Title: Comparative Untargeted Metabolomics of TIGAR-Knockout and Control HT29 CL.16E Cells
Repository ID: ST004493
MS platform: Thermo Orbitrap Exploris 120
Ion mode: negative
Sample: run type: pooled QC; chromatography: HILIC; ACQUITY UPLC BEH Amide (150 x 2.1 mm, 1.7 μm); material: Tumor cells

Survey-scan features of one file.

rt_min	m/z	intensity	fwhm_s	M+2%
3.00	410.0577	6.3e5	4	32
3.00	479.1477	1.5e5	6	-
3.00	810.4967	1.3e5	5	-
3.00	840.2477	1.3e5	4	-
3.00	891.7565	1.1e5	3	-
3.00	445.0755	1.9e5	22	-
3.00	738.5191	1.1e5	2	-
3.00	664.4199	1.1e5	3	-
3.01	855.5034	1.7e5	6	-
3.01	714.5082	1.6e5	4	-
3.02	716.5223	3.5e5	3	-
3.02	822.4590	3.5e5	3	-
3.02	840.4478	3.0e5	3	80
3.02	526.1653	2.0e5	14	-
3.02	838.4320	1.4e5	2	-
3.02	467.0630	1.3e5	3	-
3.02	762.4839	2.9e5	4	-
3.02	442.1415	1.5e5	24	-
3.02	876.2630	1.3e5	2	-
3.02	733.3308	1.2e5	5	-
3.02	661.3284	1.1e5	15	-
3.02	501.6533	1.1e5	5	-
3.02	882.4299	1.1e5	3	-
3.02	696.9930	1.1e5	6	-
3.03	481.9881	1.4e5	1	-
3.03	781.0092	1.3e5	3	-
3.03	906.0090	1.1e5	15	-
3.03	808.5558	1.4e5	2	-
3.03	750.3326	1.3e5	16	-
3.03	445.3210	1.3e5	9	-
3.03	979.0125	1.2e5	8	-
3.03	733.9971	1.2e5	11	-
3.04	724.5059	4.5e5	3	-
3.04	726.5225	1.9e5	2	-
3.04	688.4909	1.5e5	2	-
3.04	832.9199	1.2e5	1	-
3.05	796.4448	3.1e5	3	73
3.05	588.6604	1.5e5	13	-
3.05	756.5077	1.4e5	4	-
3.05	518.6551	1.3e5	8	-
3.05	902.7626	1.2e5	12	-
3.05	840.4990	1.2e5	12	-
3.05	736.4693	2.9e5	2	-
3.05	800.0074	1.3e5	7	-
3.05	864.0077	1.2e5	8	-
3.05	947.2524	1.1e5	8	-
3.05	480.6565	1.1e5	15	-
3.06	749.0020	1.4e5	13	-
3.06	696.4737	2.6e5	3	-
3.06	698.4914	2.3e5	3	-
3.06	604.9969	1.4e5	11	-
3.06	589.9920	1.2e5	10	-
3.06	445.9867	1.2e5	11	-
3.06	942.7632	1.1e5	13	-
3.07	597.3048	3.3e5	3	-
3.07	726.4826	2.1e5	2	-
3.07	730.5021	1.1e5	11	-
3.07	595.2886	3.9e5	3	-
3.07	415.1540	1.5e5	3	-
3.08	710.4539	1.8e5	2	-
3.08	699.4961	1.3e5	4	-
3.10	445.0506	4.4e5	3	67
3.10	933.7570	1.3e5	5	-
3.10	932.0055	1.1e5	13	-
3.10	428.3190	1.1e5	11	-
3.10	589.2832	2.1e5	3	34
3.10	569.2732	1.3e5	3	-
3.11	487.3054	2.2e5	8	-
3.12	657.9999	1.2e5	13	-
3.13	412.0735	5.3e5	3	38
3.14	473.2822	2.3e5	6	-
3.14	810.5424	1.5e5	3	36
3.15	465.3194	1.2e5	7	-
3.16	555.3218	1.1e5	4	-
3.17	782.5083	1.2e5	4	-
3.17	464.3144	4.6e5	10	-
3.17	630.2967	2.2e5	5	-
3.17	632.3153	1.4e5	5	39
3.18	459.1657	1.2e5	7	-
3.19	462.2986	2.9e5	7	-
3.19	714.4105	1.5e5	2	-
3.19	534.3201	3.1e5	4	-
3.19	606.2974	2.4e5	5	20
3.19	450.2985	1.1e5	8	-
3.20	670.4220	3.7e5	3	36
3.20	742.5472	1.1e5	2	-
3.20	966.5538	2.8e5	2	-
3.20	586.2328	1.2e5	2	-
3.22	682.3851	6.3e5	3	-
3.22	604.2812	1.7e5	4	-
3.22	582.2971	4.1e5	4	-
3.23	570.2973	1.7e5	4	32
3.23	584.2163	1.1e5	3	-
3.23	670.3853	1.3e5	3	-
3.24	492.2727	2.6e5	3	-
3.24	867.5390	1.5e5	2	-
3.25	869.5544	1.4e5	2	-
3.25	909.5488	7.3e5	2	-
3.25	656.3706	4.6e5	4	39
3.25	502.2578	2.2e5	3	-
3.25	907.5344	1.8e5	2	-
3.26	911.5633	5.2e5	2	22
3.26	843.5387	2.4e5	2	21
3.26	544.2822	1.2e5	4	-
3.27	630.2970	3.5e5	2	-
3.27	632.3159	1.9e5	2	34
3.28	606.2973	3.8e5	2	-
3.28	855.5016	2.5e5	2	-
3.28	412.0735	1.6e5	2	-
3.28	767.4210	1.5e5	2	49
3.28	608.3171	1.3e5	3	-
3.28	575.3107	1.1e5	5	-
3.28	534.3201	4.3e5	2	-
3.28	859.5319	4.0e5	2	-
3.28	821.5572	1.3e5	2	-
3.28	832.5117	1.1e5	3	-
3.29	530.2653	6.7e5	3	34
3.29	741.4072	2.6e5	2	49
3.29	480.2730	1.5e5	5	-
3.29	810.5275	1.3e5	3	-
3.29	604.2819	1.8e5	2	-
3.30	786.5291	6.5e5	3	-
3.30	582.2971	4.9e5	2	-
3.30	570.2971	1.9e5	2	-
3.30	831.5021	1.2e5	2	-
3.31	788.5435	4.8e5	3	14
3.31	508.3046	1.7e5	2	-
3.31	784.5115	1.7e5	3	-
3.31	821.5163	1.2e5	2	-
3.31	758.4976	5.6e5	3	-
3.31	805.4865	2.7e5	2	-
3.32	475.1603	2.2e5	4	-
3.32	553.3253	1.6e5	25	-
3.32	507.2920	1.2e5	2	-
3.32	732.4812	3.6e5	3	-
3.33	779.4711	1.8e5	2	-
3.33	398.2655	1.3e5	2	-
3.34	492.3456	2.2e5	3	-
3.34	480.3097	4.1e5	5	9
3.34	532.2623	2.5e5	2	-
3.34	531.2690	1.9e5	2	-
3.34	595.2888	1.6e5	3	-
3.34	480.2747	1.2e5	2	-
3.37	709.5064	4.1e5	3	39
3.37	707.4904	1.3e5	5	-
3.38	470.3167	1.3e5	3	-
3.39	468.3012	3.0e5	5	-
3.39	542.3393	2.4e5	5	32
3.39	694.9965	1.4e5	4	-
3.39	418.3086	1.2e5	5	-
3.40	462.2986	5.6e5	2	-
3.40	540.3223	1.4e5	5	-
3.41	526.2940	5.7e5	2	-
3.41	683.3758	5.6e5	2	-
3.41	753.4191	4.1e5	2	-
3.41	452.2781	4.0e5	4	-
3.41	450.2980	2.3e5	2	-
3.41	595.2889	1.7e5	3	-
3.41	597.3039	1.2e5	2	-
3.42	514.3068	4.2e5	4	33
3.42	502.2934	2.5e5	3	-
3.42	678.3981	2.4e5	3	-
3.42	751.4033	2.3e5	3	-
3.42	676.3821	1.1e5	3	-
3.43	725.3879	6.1e5	2	12
3.43	739.4030	1.1e5	2	-
3.44	595.3206	1.3e5	2	-
3.44	597.3184	1.1e5	2	-
3.44	476.2778	3.2e5	3	-
3.44	602.3018	2.6e5	5	-
3.44	626.4320	1.6e5	4	-
3.45	604.3195	2.1e5	7	-
3.45	580.3207	1.4e5	6	-
3.46	567.2890	4.7e5	2	93
3.46	578.3026	1.9e5	7	-
3.46	571.2835	1.8e5	2	-
3.46	506.3249	5.2e5	7	-
3.46	508.3409	3.0e5	4	-
3.46	448.3063	2.5e5	2	-
3.47	584.3495	1.3e5	4	-
3.47	503.3176	2.4e5	2	-
3.47	505.3143	2.0e5	2	-
3.48	544.3174	2.2e5	3	-
3.48	749.4179	1.5e5	2	-
3.49	554.3017	2.5e5	6	-
3.49	526.1652	1.1e5	2	-
3.49	452.2781	7.0e5	2	-
3.49	477.2827	3.1e5	2	-
3.49	550.2784	3.0e5	3	14
3.49	715.3675	1.9e5	6	33
3.49	542.3016	1.5e5	6	-
3.49	697.3603	1.4e5	3	-
3.50	475.2860	4.1e5	2	-
3.50	544.3544	4.0e5	3	34
3.51	438.2986	2.5e5	2	-
3.52	542.3381	3.1e5	3	-
3.52	600.2958	1.2e5	2	-
3.52	689.3531	5.3e5	5	42
3.52	735.4026	1.2e5	3	-
3.53	836.5070	1.8e5	14	-
